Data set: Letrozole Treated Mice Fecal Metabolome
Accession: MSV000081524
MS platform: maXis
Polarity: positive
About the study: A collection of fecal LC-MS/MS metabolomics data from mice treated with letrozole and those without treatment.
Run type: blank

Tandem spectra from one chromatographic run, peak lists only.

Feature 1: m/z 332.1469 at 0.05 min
Peak m/z|int
105.029|100
106.033|6
149.056|86
150.059|11

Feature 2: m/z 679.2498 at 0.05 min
Peak m/z|int
337.103|51
338.110|5
365.134|100
366.137|21
367.139|5

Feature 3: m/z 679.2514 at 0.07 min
Peak m/z|int
337.103|61
338.108|10
365.134|100
366.138|20

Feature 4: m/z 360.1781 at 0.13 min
Peak m/z|int
105.029|100
106.035|5
163.072|22
164.075|10
313.205|8
331.206|4

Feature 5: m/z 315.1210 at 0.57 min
Peak m/z|int
105.029|56
149.056|100
150.060|11

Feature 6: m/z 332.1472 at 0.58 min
Peak m/z|int
105.030|77
106.033|10
149.056|100
150.058|6
299.766|4

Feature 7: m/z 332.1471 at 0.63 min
Peak m/z|int
105.030|98
149.056|100
150.059|17

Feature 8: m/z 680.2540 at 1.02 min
Peak m/z|int
337.103|41
338.109|9
365.134|100
366.137|18

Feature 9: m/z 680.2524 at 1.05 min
Peak m/z|int
337.104|33
338.106|12
365.135|100
366.140|27
367.141|5

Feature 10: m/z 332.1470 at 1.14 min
Peak m/z|int
105.029|100
106.035|6
149.056|84
150.060|16

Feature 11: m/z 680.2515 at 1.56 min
Peak m/z|int
337.102|48
338.107|5
365.132|100
366.134|15

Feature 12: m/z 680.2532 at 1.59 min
Peak m/z|int
337.101|52
338.109|16
365.134|100
366.140|19

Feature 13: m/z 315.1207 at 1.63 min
Peak m/z|int
105.029|100
106.031|6
149.056|72
150.060|12
197.009|4

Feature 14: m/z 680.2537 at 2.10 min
Peak m/z|int
337.103|47
338.105|8
339.106|5
365.135|100
366.136|25

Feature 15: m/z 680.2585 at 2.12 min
Peak m/z|int
337.103|59
338.103|13
365.135|100
366.136|27
367.148|4

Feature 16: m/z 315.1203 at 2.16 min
Peak m/z|int
77.033|6
105.029|100
106.033|10
149.056|90
150.058|8

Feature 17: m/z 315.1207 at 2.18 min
Peak m/z|int
105.029|100
106.031|6
149.055|81
150.059|10

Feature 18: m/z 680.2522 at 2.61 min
Peak m/z|int
337.102|53
365.134|100
366.138|16

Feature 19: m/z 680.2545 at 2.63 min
Peak m/z|int
337.102|53
338.109|13
365.133|100
366.135|24
367.145|4

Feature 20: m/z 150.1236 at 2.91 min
Peak m/z|int
77.031|8
92.929|6
105.035|15
106.062|6
107.066|7
108.081|9
120.077|27
122.057|6
133.080|7
134.092|100
135.102|50
136.106|8
148.107|5
150.124|6

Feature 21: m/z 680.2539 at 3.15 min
Peak m/z|int
337.103|59
338.106|8
365.133|100
366.137|25
367.134|6

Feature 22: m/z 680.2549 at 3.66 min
Peak m/z|int
337.102|38
338.104|9
365.134|100
366.135|31

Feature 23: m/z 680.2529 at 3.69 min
Peak m/z|int
337.104|54
338.105|10
365.133|100
366.134|19

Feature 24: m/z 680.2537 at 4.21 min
Peak m/z|int
337.101|43
338.108|8
365.134|100
366.137|15

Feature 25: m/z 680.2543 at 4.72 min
Peak m/z|int
337.103|45
338.109|9
365.133|100
366.138|20

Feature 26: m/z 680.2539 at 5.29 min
Peak m/z|int
337.102|51
338.106|8
365.134|100
366.137|22

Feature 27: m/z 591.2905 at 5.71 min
Peak m/z|int
277.175|100
277.221|7
278.177|17
337.102|45
338.105|5
490.840|5

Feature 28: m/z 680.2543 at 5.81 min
Peak m/z|int
337.102|41
338.106|10
365.134|100
366.139|19
367.140|4

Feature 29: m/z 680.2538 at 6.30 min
Peak m/z|int
337.103|50
338.106|11
365.134|100
366.137|24
367.139|5

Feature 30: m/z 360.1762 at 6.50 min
Peak m/z|int
70.988|8
78.039|7
88.951|8
105.029|100
105.069|5
106.034|18
107.036|6
121.024|5
143.063|6
160.903|6
163.072|45
163.155|7
164.070|5
165.065|8
213.123|5
228.073|6
249.959|6
298.164|7
313.221|7
319.157|5
338.970|4
339.221|6
341.257|8
343.175|9

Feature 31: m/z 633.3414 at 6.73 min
Peak m/z|int
149.058|4
163.044|5
319.222|100
319.281|7
320.226|23
321.231|7
337.107|27
338.100|6
338.121|6
370.869|5
407.193|7
489.902|4
519.043|5
540.795|6
587.103|5
605.019|5
615.177|4

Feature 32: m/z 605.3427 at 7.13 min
Peak m/z|int
291.226|21
292.229|4
337.103|100
338.106|27

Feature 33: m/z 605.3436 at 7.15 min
Peak m/z|int
291.228|22
292.235|4
337.102|100
338.106|16

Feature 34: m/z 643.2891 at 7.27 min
Peak m/z|int
149.053|18
236.064|8
243.109|6
263.154|8
315.128|9
329.105|6
337.102|12
339.104|7
365.135|100
366.137|17
366.859|6
415.841|9
421.861|8
442.783|6
464.663|6
498.831|7
504.755|6
559.009|6
598.824|6

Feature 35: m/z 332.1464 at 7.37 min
Peak m/z|int
105.003|4
105.029|97
106.048|5
149.057|100
150.059|22

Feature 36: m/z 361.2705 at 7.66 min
Peak m/z|int
105.030|100
106.033|17
145.065|5
163.073|53
361.267|9

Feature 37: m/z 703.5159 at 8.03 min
Peak m/z|int
117.086|7
157.122|8
184.058|9
191.179|9
215.147|10
222.137|7
302.206|7
326.902|6
337.100|10
346.179|12
357.894|8
365.134|100
366.135|6
393.159|9
416.760|6
416.821|6
467.856|10
497.879|6
519.027|6
528.776|7
563.504|6
583.907|6
648.751|6
679.459|7

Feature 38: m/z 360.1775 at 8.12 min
Peak m/z|int
77.034|6
105.002|5
105.029|100
106.033|20
109.094|5
159.046|6
159.074|5
163.070|43
164.922|5
189.048|5
261.106|4
267.058|5
285.187|5
343.244|5

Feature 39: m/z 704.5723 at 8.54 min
Peak m/z|int
137.105|5
175.133|5
184.069|46
185.074|6
215.164|5
229.140|4
238.136|4
337.108|5
365.131|100
366.135|16
447.295|5
550.395|4

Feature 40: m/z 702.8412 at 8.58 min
Peak m/z|int
99.081|9
117.086|20
163.072|14
175.131|9
184.068|100
185.076|24
186.122|12
206.887|8
215.165|8
226.943|8
233.171|15
235.031|8
291.210|7
298.714|13
311.226|7
337.097|9
360.287|9
365.131|98
366.134|10
367.006|9
377.205|7
447.342|9
461.039|7
467.809|15
602.652|7
663.122|7
679.515|10
700.983|9

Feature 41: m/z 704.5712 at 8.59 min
Peak m/z|int
175.135|9
184.071|44
266.914|4
365.135|100
366.141|11
467.308|5
496.816|4

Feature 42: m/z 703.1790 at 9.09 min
Peak m/z|int
87.075|8
101.096|12
115.074|8
117.085|13
163.065|6
173.113|7
176.126|7
184.070|77
186.076|6
203.016|8
215.149|12
226.936|8
253.191|8
271.711|7
286.851|8
291.219|12
341.224|8
362.758|7
365.135|100
389.254|6
444.778|7
456.803|9
465.339|8
496.319|8
496.823|8
505.327|6
583.492|9
594.681|7

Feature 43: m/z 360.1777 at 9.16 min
Peak m/z|int
105.029|100
106.033|13
163.072|42
164.074|4
199.005|5
273.120|4

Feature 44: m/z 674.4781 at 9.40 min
Peak m/z|int
157.118|20
167.107|8
175.128|10
187.109|9
189.046|6
192.168|8
209.138|8
218.918|7
233.164|6
234.180|6
248.049|6
302.958|8
305.145|6
311.256|7
337.106|75
337.170|6
343.150|7
358.766|6
365.136|100
389.296|7
389.815|6
410.253|7
466.290|7
467.293|6
483.340|8
487.338|6
494.334|8
584.377|8

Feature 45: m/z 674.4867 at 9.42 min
Peak m/z|int
115.056|5
115.072|7
117.086|5
149.055|6
163.084|7
164.919|7
178.107|5
195.123|6
233.178|13
244.849|5
251.187|6
268.178|9
268.845|5
273.180|5
283.165|6
284.804|5
290.860|6
320.175|5
337.031|8
337.100|57
338.115|6
365.133|100
543.893|5
563.376|6
568.673|7
582.410|5
617.165|5
639.372|6

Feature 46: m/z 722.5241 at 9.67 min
Peak m/z|int
99.076|18
115.070|50
117.088|75
157.120|49
175.128|100
186.120|20
215.146|21
233.172|65
244.164|27
255.157|16
291.211|25
292.221|14
349.258|19
367.273|14
389.249|38
398.272|19
407.299|14
408.301|12
425.310|19
438.288|21
447.291|38
467.312|31
505.326|27
563.375|20
564.379|16
621.417|32
679.453|26
680.471|20

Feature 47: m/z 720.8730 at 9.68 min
Peak m/z|int
99.077|16
115.072|33
117.085|30
157.122|19
159.134|16
166.123|18
175.130|59
195.144|16
215.140|20
233.174|100
273.178|15
291.216|35
320.736|18
331.219|25
344.904|15
349.258|20
371.244|16
389.242|36
409.262|19
425.315|16
447.289|62
505.338|55
506.349|14
563.365|30
616.465|19
621.418|34
679.461|25
680.461|20

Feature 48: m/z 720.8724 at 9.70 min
Peak m/z|int
99.078|33
101.092|13
115.071|25
117.087|68
157.119|24
175.131|100
176.136|12
186.121|15
215.153|14
231.155|13
233.171|78
234.179|15
291.217|19
349.258|21
365.136|15
380.239|16
389.246|20
425.303|21
438.285|17
447.294|46
465.338|16
467.305|15
503.316|14
505.339|40
563.377|40
621.413|21
679.459|32
680.468|17

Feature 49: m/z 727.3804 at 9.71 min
Peak m/z|int
133.083|5
175.127|5
187.122|4
233.170|6
242.841|5
302.703|4
313.195|7
337.102|100
338.108|17
389.245|9
393.945|5
413.260|6
438.783|4
447.294|7
467.304|9
496.333|4
505.333|7
525.357|10
554.379|5
621.424|9
632.927|4
679.463|7
680.458|5
725.495|23
725.829|26

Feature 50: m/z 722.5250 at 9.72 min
Peak m/z|int
99.076|23
115.070|42
117.087|100
157.117|61
159.133|31
175.129|97
186.121|25
215.144|39
233.171|88
244.164|22
273.190|18
291.215|53
309.222|20
337.103|26
349.255|22
367.274|20
389.245|35
407.296|34
409.266|33
425.316|18
447.293|67
496.324|18
505.333|23
563.375|35
621.416|46
622.413|23
679.462|44
680.457|18

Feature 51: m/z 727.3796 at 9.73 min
Peak m/z|int
115.073|12
117.085|8
175.137|8
233.175|6
313.193|9
337.105|100
338.111|20
371.242|14
379.240|6
389.248|6
390.257|6
438.770|5
447.295|9
467.304|13
487.320|7
495.315|6
496.330|8
497.335|7
505.331|10
525.340|7
563.386|9
583.418|5
612.909|5
621.402|8
679.463|15
680.465|6
725.492|30
725.829|49
